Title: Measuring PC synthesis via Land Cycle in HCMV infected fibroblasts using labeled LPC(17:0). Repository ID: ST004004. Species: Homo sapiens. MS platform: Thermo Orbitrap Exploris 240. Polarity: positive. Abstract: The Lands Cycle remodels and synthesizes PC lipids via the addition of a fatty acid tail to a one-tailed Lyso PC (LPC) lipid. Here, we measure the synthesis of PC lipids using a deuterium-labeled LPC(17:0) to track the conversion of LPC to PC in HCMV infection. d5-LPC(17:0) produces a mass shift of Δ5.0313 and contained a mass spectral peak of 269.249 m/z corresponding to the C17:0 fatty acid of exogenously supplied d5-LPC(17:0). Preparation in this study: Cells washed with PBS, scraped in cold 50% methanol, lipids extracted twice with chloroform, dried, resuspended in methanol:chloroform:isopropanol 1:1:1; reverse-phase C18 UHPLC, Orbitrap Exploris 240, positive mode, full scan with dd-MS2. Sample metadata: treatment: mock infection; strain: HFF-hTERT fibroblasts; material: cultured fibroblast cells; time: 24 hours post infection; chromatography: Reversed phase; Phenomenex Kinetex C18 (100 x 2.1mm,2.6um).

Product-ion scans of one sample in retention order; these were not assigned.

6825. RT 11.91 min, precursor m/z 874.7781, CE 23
x=135.8236 y=111, x=199.7958 y=115, x=260.1382 y=113, x=512.3736 y=111, x=575.5013 y=494, x=576.5060 y=999, x=577.5172 y=288, x=578.5209 y=252, x=601.5165 y=167, x=602.5215 y=270, x=603.5309 y=145, x=604.5371 y=371

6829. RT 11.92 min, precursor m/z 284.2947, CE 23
x=284.2945 y=999

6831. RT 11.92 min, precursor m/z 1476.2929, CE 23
x=438.0925 y=137, x=443.8733 y=121, x=501.6528 y=119, x=672.2186 y=124, x=724.3671 y=142, x=853.7249 y=999, x=854.7277 y=969

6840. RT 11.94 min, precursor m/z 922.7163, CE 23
x=109.1012 y=27, x=121.1011 y=27, x=239.2371 y=21, x=265.2525 y=30, x=293.2259 y=54, x=311.2371 y=72, x=313.2734 y=50, x=339.2896 y=43, x=575.5043 y=63, x=577.5187 y=999, x=623.5026 y=256, x=649.5186 y=258, x=853.7267 y=32, x=854.7286 y=583

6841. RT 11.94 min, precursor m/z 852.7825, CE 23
x=549.4871 y=236, x=551.4939 y=521, x=552.4978 y=565, x=553.5005 y=331, x=571.4690 y=647, x=575.5031 y=347, x=576.5098 y=160, x=577.5126 y=646, x=578.5140 y=811, x=579.5209 y=711, x=580.5287 y=588, x=581.5315 y=385, x=597.4852 y=999, x=599.5000 y=586

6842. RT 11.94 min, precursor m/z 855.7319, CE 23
x=110.0026 y=101, x=207.1462 y=109, x=250.2750 y=96, x=345.9808 y=97, x=573.4772 y=133, x=599.4930 y=224, x=600.4989 y=185, x=601.5079 y=202, x=617.2956 y=113, x=796.7113 y=84, x=855.7325 y=999

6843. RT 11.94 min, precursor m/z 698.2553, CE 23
x=102.1278 y=813, x=114.0973 y=213, x=214.2448 y=216, x=221.0843 y=319, x=225.0426 y=338, x=239.0951 y=599, x=295.1033 y=999, x=299.0612 y=353, x=329.2440 y=369, x=369.1216 y=749, x=397.3307 y=325, x=453.3999 y=208, x=509.4548 y=585, x=537.4886 y=636

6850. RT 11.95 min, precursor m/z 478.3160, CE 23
x=87.0095 y=777, x=109.9903 y=999, x=132.0643 y=892, x=242.9629 y=791, x=251.2717 y=869, x=430.3221 y=939

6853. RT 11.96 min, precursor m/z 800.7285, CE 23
x=102.1277 y=999, x=161.1372 y=114, x=329.0774 y=114, x=365.9601 y=128, x=386.7317 y=109, x=797.9646 y=142

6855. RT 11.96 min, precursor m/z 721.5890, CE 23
x=353.2451 y=108, x=721.5887 y=999

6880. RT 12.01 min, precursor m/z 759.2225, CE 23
x=184.0731 y=411, x=281.0509 y=470, x=299.0616 y=999, x=300.0618 y=696, x=355.0700 y=354, x=356.0700 y=374, x=359.0287 y=423, x=360.0287 y=372, x=415.0352 y=293, x=416.0364 y=463, x=429.0878 y=652, x=430.0892 y=675, x=503.1075 y=446, x=504.1079 y=723

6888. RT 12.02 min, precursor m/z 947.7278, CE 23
x=879.7410 y=999, x=880.7445 y=51

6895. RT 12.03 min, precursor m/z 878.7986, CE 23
x=576.5060 y=282, x=577.5103 y=784, x=578.5135 y=999, x=579.5193 y=722, x=580.5281 y=452, x=581.5308 y=253, x=597.4843 y=472, x=599.5000 y=184, x=602.5218 y=161, x=603.5255 y=442, x=604.5286 y=597, x=605.5330 y=478, x=606.5436 y=213, x=623.4999 y=283

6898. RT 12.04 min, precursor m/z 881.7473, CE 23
x=287.2378 y=92, x=288.2397 y=38, x=577.5143 y=48, x=578.5187 y=53, x=598.4893 y=63, x=599.4908 y=120, x=600.4980 y=120, x=602.5111 y=51, x=624.5012 y=42, x=625.5089 y=99, x=626.5157 y=88, x=627.5266 y=38, x=768.0262 y=35, x=881.7476 y=999

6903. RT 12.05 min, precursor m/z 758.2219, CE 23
x=184.0731 y=999, x=239.0951 y=160, x=281.0508 y=253, x=299.0615 y=694, x=300.0634 y=200, x=301.0588 y=300, x=355.0706 y=213, x=356.0706 y=184, x=357.0673 y=179, x=417.0353 y=169, x=429.0887 y=183, x=431.0863 y=341, x=503.1083 y=146, x=505.1058 y=389

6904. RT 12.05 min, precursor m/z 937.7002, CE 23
x=879.7410 y=999, x=880.7444 y=76

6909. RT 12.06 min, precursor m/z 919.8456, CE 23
x=102.1276 y=999, x=103.8759 y=24, x=233.2045 y=24, x=311.3234 y=24, x=377.4000 y=26, x=414.8029 y=26, x=497.3268 y=27, x=531.2974 y=24

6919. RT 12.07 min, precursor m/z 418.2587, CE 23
x=52.5705 y=907, x=85.6521 y=999, x=153.3069 y=865, x=156.0951 y=862, x=192.2863 y=949, x=234.7099 y=861

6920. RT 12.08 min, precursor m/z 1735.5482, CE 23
x=576.5037 y=30, x=577.5149 y=30, x=578.5162 y=24, x=603.5245 y=23, x=879.7405 y=999

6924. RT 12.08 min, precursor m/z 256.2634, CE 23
x=256.1848 y=9, x=256.2632 y=999

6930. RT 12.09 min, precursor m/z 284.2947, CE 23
x=284.2946 y=999

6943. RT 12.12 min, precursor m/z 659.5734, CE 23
x=80.8904 y=9, x=113.0980 y=10, x=158.1718 y=10, x=202.0655 y=13, x=211.0068 y=11, x=222.7852 y=11, x=291.2296 y=199, x=369.3525 y=18, x=659.5735 y=999

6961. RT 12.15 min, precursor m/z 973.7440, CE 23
x=102.1276 y=37, x=623.5002 y=22, x=905.7565 y=999, x=906.7604 y=80

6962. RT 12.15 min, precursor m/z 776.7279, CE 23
x=102.1276 y=996, x=249.1351 y=816, x=252.8829 y=871, x=263.9209 y=985, x=301.7106 y=877, x=705.0814 y=999

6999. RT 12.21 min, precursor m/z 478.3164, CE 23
x=59.0271 y=826, x=237.2759 y=818, x=373.3163 y=999, x=389.0013 y=885

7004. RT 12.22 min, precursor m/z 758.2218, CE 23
x=149.0448 y=124, x=167.0557 y=83, x=184.0735 y=130, x=221.0844 y=153, x=239.0945 y=159, x=281.0511 y=371, x=295.1038 y=80, x=299.0617 y=999, x=341.0179 y=126, x=355.0698 y=415, x=359.0282 y=296, x=415.0368 y=452, x=429.0884 y=566, x=503.1073 y=544

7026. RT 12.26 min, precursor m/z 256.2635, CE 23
x=256.1857 y=9, x=256.2633 y=999

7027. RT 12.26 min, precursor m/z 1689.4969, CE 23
x=599.4982 y=26, x=855.7402 y=999, x=856.7438 y=962, x=857.7476 y=45

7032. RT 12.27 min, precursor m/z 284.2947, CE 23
x=284.2946 y=999

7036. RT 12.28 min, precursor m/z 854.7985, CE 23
x=551.5034 y=141, x=552.5067 y=202, x=553.5092 y=404, x=554.5134 y=455, x=555.5162 y=201, x=571.4700 y=57, x=573.4847 y=281, x=577.5190 y=306, x=578.5219 y=232, x=579.5254 y=712, x=580.5280 y=999, x=581.5316 y=616, x=582.5418 y=85, x=599.5008 y=836

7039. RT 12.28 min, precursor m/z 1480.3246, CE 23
x=855.7406 y=999, x=856.7444 y=68

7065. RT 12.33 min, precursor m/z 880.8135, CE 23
x=265.2520 y=30, x=266.2556 y=36, x=577.5178 y=136, x=578.5219 y=374, x=579.5251 y=864, x=580.5282 y=999, x=581.5313 y=587, x=599.5005 y=197, x=603.5337 y=69, x=604.5372 y=180, x=605.5413 y=427, x=606.5440 y=663, x=607.5471 y=330, x=625.5165 y=148

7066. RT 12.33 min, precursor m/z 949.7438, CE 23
x=881.7562 y=999, x=882.7597 y=69

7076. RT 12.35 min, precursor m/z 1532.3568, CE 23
x=202.0886 y=25, x=625.5153 y=23, x=881.7562 y=999, x=882.7591 y=73

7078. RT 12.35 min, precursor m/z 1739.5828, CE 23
x=577.5194 y=80, x=578.5219 y=156, x=579.5248 y=104, x=580.5293 y=41, x=603.5333 y=41, x=604.5388 y=63, x=605.5422 y=66, x=606.5437 y=26, x=881.7560 y=999

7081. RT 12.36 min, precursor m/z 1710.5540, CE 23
x=300.5757 y=170, x=304.0226 y=166, x=324.2182 y=152, x=400.8648 y=164, x=536.4306 y=186, x=551.5001 y=289, x=577.5173 y=999, x=578.5220 y=336, x=603.5327 y=231, x=646.8336 y=191, x=663.3476 y=171, x=816.7827 y=163, x=1059.7665 y=164

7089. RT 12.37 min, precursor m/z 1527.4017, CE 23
x=186.0784 y=422, x=188.7934 y=393, x=256.2737 y=406, x=577.5179 y=999, x=603.5359 y=533, x=679.2011 y=365, x=1218.9912 y=369, x=1477.4961 y=507

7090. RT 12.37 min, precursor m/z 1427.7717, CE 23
x=163.1244 y=847, x=584.7145 y=930, x=842.3691 y=899, x=860.0054 y=834, x=934.8967 y=894, x=1041.2668 y=799, x=1129.5992 y=999, x=1194.8390 y=885

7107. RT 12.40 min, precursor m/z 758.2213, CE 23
x=149.0450 y=123, x=184.0738 y=110, x=221.0844 y=154, x=225.0428 y=142, x=239.0948 y=205, x=281.0512 y=319, x=295.1039 y=108, x=299.0616 y=999, x=341.0175 y=134, x=355.0702 y=374, x=359.0286 y=470, x=415.0363 y=439, x=429.0885 y=639, x=503.1073 y=528

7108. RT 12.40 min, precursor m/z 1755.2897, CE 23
x=190.7509 y=756, x=288.1264 y=820, x=320.6839 y=783, x=325.0679 y=810, x=692.4276 y=787, x=757.2587 y=919, x=787.1812 y=999, x=803.0806 y=779, x=851.3353 y=772, x=881.7574 y=998, x=1251.8134 y=973, x=1481.0011 y=875

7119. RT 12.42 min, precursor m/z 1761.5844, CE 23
x=150.0901 y=35, x=203.4824 y=32, x=235.7405 y=36, x=265.2521 y=37, x=280.8373 y=39, x=378.1960 y=29, x=383.7685 y=31, x=412.1560 y=30, x=577.5181 y=343, x=578.5219 y=138, x=587.8850 y=37, x=603.5339 y=999, x=603.5960 y=57, x=604.5366 y=418

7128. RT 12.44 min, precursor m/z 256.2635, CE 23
x=256.1863 y=8, x=256.2632 y=999

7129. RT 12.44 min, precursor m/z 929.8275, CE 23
x=108.9540 y=239, x=167.1163 y=282, x=202.8013 y=249, x=320.9564 y=238, x=411.8357 y=258, x=605.5428 y=518, x=606.5507 y=879, x=607.5565 y=999, x=608.5595 y=637, x=629.5406 y=329, x=630.5475 y=478, x=925.1735 y=266

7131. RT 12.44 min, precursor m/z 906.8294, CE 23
x=265.2526 y=31, x=266.2556 y=29, x=299.0615 y=36, x=355.0702 y=44, x=429.0882 y=54, x=603.5332 y=291, x=604.5369 y=326, x=605.5406 y=784, x=606.5439 y=999, x=607.5471 y=612, x=608.5585 y=38, x=623.5031 y=29, x=625.5159 y=868, x=649.5173 y=47

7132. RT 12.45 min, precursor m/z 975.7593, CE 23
x=102.1276 y=34, x=625.5176 y=26, x=907.7722 y=999, x=908.7763 y=62

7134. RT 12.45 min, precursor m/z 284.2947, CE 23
x=284.2946 y=999

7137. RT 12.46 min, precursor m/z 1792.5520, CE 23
x=625.5152 y=29, x=626.5187 y=20, x=907.7714 y=999, x=908.7751 y=979, x=909.7745 y=48

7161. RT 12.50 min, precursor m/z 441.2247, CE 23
x=71.0121 y=8, x=73.0434 y=9, x=89.0596 y=8, x=170.0550 y=9, x=173.1851 y=8, x=195.0387 y=7, x=327.2956 y=8, x=398.1238 y=8, x=399.7356 y=7, x=432.2757 y=8, x=441.2243 y=999

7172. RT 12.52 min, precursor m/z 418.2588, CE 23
x=85.0965 y=736, x=92.9522 y=729, x=94.0550 y=816, x=186.0538 y=735, x=268.1570 y=906, x=302.1957 y=999, x=336.3907 y=825, x=347.2199 y=814, x=410.9231 y=809

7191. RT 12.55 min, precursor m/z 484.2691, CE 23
x=89.0599 y=152, x=107.9668 y=75, x=121.8742 y=57, x=327.2005 y=92, x=399.1775 y=230, x=449.1412 y=74, x=467.3593 y=91, x=484.2745 y=999

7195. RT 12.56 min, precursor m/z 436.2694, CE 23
x=66.8809 y=630, x=130.1716 y=530, x=176.1187 y=626, x=202.0656 y=999, x=239.7885 y=536, x=240.1100 y=530

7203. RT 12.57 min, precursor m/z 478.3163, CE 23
x=82.9505 y=999, x=126.9257 y=864, x=203.0706 y=812, x=209.9915 y=993, x=268.8719 y=877, x=275.9682 y=966

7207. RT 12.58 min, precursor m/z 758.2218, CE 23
x=149.0450 y=106, x=184.0734 y=104, x=221.0845 y=149, x=225.0427 y=120, x=239.0951 y=204, x=281.0514 y=408, x=295.1039 y=94, x=299.0617 y=999, x=341.0176 y=154, x=355.0702 y=518, x=359.0288 y=397, x=415.0369 y=461, x=429.0886 y=714, x=503.1075 y=579

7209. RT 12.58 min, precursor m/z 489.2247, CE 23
x=181.8484 y=12, x=185.9576 y=10, x=198.8595 y=12, x=377.1889 y=29, x=400.9862 y=13, x=433.2511 y=32, x=489.2252 y=999

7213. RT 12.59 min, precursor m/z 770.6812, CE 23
x=177.8135 y=150, x=274.8836 y=168, x=369.3506 y=999, x=407.1446 y=158, x=736.0997 y=164, x=770.6757 y=587

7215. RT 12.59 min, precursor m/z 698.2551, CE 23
x=102.1277 y=999, x=221.0844 y=415, x=239.0947 y=534, x=295.1034 y=638, x=300.0466 y=209, x=313.1125 y=190, x=318.2483 y=186, x=369.1214 y=542, x=397.3321 y=245, x=461.3299 y=204, x=481.4225 y=204, x=509.4558 y=362, x=535.1364 y=180, x=537.4875 y=479

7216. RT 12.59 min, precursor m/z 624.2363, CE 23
x=74.0243 y=796, x=175.2256 y=704, x=295.1021 y=999, x=415.7455 y=662, x=423.9472 y=613, x=443.9225 y=622, x=560.6007 y=660

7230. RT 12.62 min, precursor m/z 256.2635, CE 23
x=256.2633 y=999

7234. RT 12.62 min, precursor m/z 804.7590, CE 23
x=102.1276 y=999, x=176.9552 y=87, x=309.9200 y=100, x=324.2812 y=126, x=404.8160 y=108, x=530.0648 y=97, x=739.7585 y=100

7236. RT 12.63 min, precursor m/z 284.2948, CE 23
x=284.2947 y=999

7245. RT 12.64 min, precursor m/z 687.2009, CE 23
x=239.0949 y=239, x=319.2614 y=754, x=355.0697 y=227, x=356.0700 y=365, x=357.0682 y=453, x=358.0675 y=165, x=360.0282 y=175, x=361.0266 y=360, x=362.0262 y=192, x=429.0893 y=260, x=430.0891 y=510, x=431.0861 y=880, x=432.0869 y=999, x=687.2046 y=341

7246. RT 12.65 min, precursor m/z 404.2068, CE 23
x=52.9291 y=953, x=208.0582 y=902, x=285.9320 y=999, x=330.7872 y=835

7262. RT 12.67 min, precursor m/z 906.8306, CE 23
x=102.1276 y=467, x=221.0844 y=270, x=299.0638 y=295, x=355.0700 y=793, x=356.0710 y=274, x=359.0296 y=440, x=429.0877 y=999, x=430.0918 y=317, x=579.5259 y=323, x=604.5361 y=278, x=605.5461 y=493, x=606.5509 y=592, x=607.5564 y=971, x=633.5721 y=412

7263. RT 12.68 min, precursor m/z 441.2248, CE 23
x=52.9428 y=8, x=204.1620 y=8, x=226.7425 y=8, x=284.7817 y=10, x=441.2244 y=999

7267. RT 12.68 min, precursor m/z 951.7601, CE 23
x=883.7720 y=999, x=884.7760 y=65

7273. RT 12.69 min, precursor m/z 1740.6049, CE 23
x=218.8590 y=52, x=368.4843 y=49, x=507.5631 y=48, x=528.7757 y=56, x=530.0877 y=47, x=577.5184 y=999, x=578.5226 y=541, x=579.5346 y=878, x=580.5370 y=450, x=605.5505 y=904, x=606.5535 y=609, x=879.7374 y=59, x=883.7683 y=126, x=1091.5476 y=46

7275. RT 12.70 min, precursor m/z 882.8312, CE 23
x=577.5193 y=282, x=578.5206 y=256, x=579.5270 y=886, x=580.5300 y=999, x=581.5361 y=919, x=582.5439 y=572, x=583.5481 y=438, x=599.5002 y=947, x=601.5159 y=609, x=605.5499 y=330, x=607.5568 y=586, x=608.5593 y=764, x=609.5636 y=640, x=627.5325 y=812

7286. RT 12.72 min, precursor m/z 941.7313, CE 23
x=112.1282 y=30, x=147.0683 y=32, x=150.1992 y=33, x=202.0658 y=43, x=883.7725 y=999

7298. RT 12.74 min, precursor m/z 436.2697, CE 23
x=164.9190 y=904, x=334.4098 y=851, x=344.0117 y=881, x=361.2843 y=999

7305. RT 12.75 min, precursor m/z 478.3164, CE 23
x=51.3273 y=857, x=52.7249 y=789, x=57.0995 y=789, x=61.6493 y=669, x=65.8268 y=962, x=70.8498 y=861, x=80.2060 y=747, x=102.5771 y=999, x=142.3835 y=773, x=165.4602 y=729, x=166.6267 y=783, x=167.0511 y=762, x=220.7686 y=727, x=423.5144 y=862

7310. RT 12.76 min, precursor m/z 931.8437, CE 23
x=102.1276 y=258, x=167.1613 y=126, x=174.9956 y=159, x=181.0645 y=145, x=199.1308 y=152, x=305.2749 y=130, x=396.3218 y=135, x=603.5324 y=387, x=604.5384 y=635, x=631.5660 y=488, x=632.5684 y=999, x=907.5360 y=146

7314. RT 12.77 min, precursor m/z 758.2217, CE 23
x=149.0450 y=70, x=167.0555 y=70, x=184.0734 y=72, x=221.0842 y=122, x=239.0944 y=159, x=281.0511 y=347, x=295.1038 y=71, x=299.0617 y=999, x=355.0697 y=431, x=359.0281 y=351, x=415.0361 y=362, x=429.0886 y=582, x=503.1072 y=486, x=758.2203 y=73

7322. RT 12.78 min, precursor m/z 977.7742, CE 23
x=102.1279 y=40, x=627.5317 y=22, x=909.7877 y=999, x=910.7901 y=71

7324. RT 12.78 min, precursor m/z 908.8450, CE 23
x=102.1275 y=89, x=603.5319 y=161, x=604.5355 y=197, x=605.5429 y=715, x=606.5464 y=839, x=607.5535 y=930, x=608.5587 y=999, x=609.5622 y=569, x=620.0863 y=67, x=625.5165 y=462, x=627.5308 y=645, x=634.5750 y=97, x=635.5797 y=69, x=653.5479 y=71

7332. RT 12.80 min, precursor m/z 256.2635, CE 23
x=256.2632 y=999

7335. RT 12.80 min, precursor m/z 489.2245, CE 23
x=58.9020 y=13, x=69.9691 y=12, x=152.9325 y=12, x=341.8750 y=12, x=377.1863 y=22, x=433.2488 y=16, x=457.2674 y=14, x=489.2249 y=999

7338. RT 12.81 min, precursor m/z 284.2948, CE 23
x=284.2946 y=999

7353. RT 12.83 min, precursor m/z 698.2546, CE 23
x=102.1278 y=999, x=202.0657 y=286, x=221.0846 y=560, x=239.0950 y=558, x=295.1032 y=705, x=299.0624 y=364, x=327.0079 y=205, x=328.3746 y=215, x=339.3361 y=239, x=350.0475 y=226, x=369.1234 y=950, x=397.3303 y=271, x=453.3970 y=201, x=509.4558 y=520

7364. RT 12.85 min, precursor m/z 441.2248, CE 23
x=64.9772 y=7, x=244.0012 y=5, x=310.6938 y=6, x=368.6864 y=7, x=441.2243 y=999

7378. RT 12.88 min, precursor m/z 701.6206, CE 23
x=86.0646 y=339, x=157.7997 y=308, x=184.0738 y=410, x=202.9092 y=323, x=263.7858 y=313, x=302.1960 y=356, x=305.2949 y=380, x=333.2769 y=860, x=334.2800 y=999, x=335.2827 y=662, x=401.2912 y=351

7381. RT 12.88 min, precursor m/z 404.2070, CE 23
x=54.0704 y=817, x=82.0479 y=953, x=96.9928 y=999, x=182.0325 y=827, x=197.0576 y=865, x=218.1935 y=942, x=335.4109 y=908

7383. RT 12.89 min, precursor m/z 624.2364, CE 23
x=91.0154 y=655, x=171.0007 y=603, x=221.0849 y=879, x=239.0951 y=999, x=295.1031 y=926, x=369.1231 y=654, x=501.3098 y=639, x=586.1190 y=535, x=597.0721 y=635

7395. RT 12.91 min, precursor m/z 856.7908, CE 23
x=102.1277 y=999, x=103.8953 y=115, x=161.0419 y=89, x=236.0480 y=97, x=342.2524 y=101, x=835.7032 y=121

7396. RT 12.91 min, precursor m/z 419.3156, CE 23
x=56.9004 y=714, x=111.9714 y=914, x=140.9086 y=847, x=147.1254 y=760, x=201.8844 y=817, x=211.2588 y=856, x=363.1706 y=999

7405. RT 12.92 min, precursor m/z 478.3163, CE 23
x=70.0109 y=726, x=154.0917 y=782, x=160.9514 y=999, x=170.1450 y=735, x=257.7600 y=705, x=312.1193 y=762, x=315.2211 y=665, x=377.4644 y=714

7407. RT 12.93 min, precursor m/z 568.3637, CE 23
x=80.0993 y=986, x=263.2747 y=888, x=300.3375 y=864, x=307.0158 y=943, x=483.2720 y=999

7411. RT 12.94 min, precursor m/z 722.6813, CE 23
x=88.0457 y=970, x=101.0787 y=973, x=145.1189 y=999, x=237.0434 y=944, x=577.0776 y=999

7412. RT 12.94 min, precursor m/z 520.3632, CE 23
x=172.0701 y=703, x=177.8756 y=779, x=205.9965 y=814, x=251.9684 y=999, x=282.2834 y=719, x=426.2648 y=799, x=436.0117 y=696, x=454.7401 y=862

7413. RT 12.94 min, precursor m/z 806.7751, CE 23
x=86.8773 y=501, x=102.1278 y=999, x=151.0123 y=748, x=449.3503 y=568, x=719.4691 y=697, x=779.4983 y=566

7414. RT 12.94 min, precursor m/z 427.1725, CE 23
x=225.0906 y=21, x=227.8483 y=19, x=335.7845 y=22, x=349.4283 y=26, x=427.1725 y=999

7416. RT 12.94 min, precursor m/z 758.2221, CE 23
x=167.0555 y=111, x=221.0841 y=114, x=225.0435 y=99, x=239.0949 y=194, x=281.0508 y=278, x=295.1039 y=92, x=299.0617 y=999, x=341.0195 y=85, x=355.0696 y=410, x=359.0285 y=359, x=415.0366 y=359, x=429.0886 y=575, x=503.1070 y=456, x=758.2217 y=88
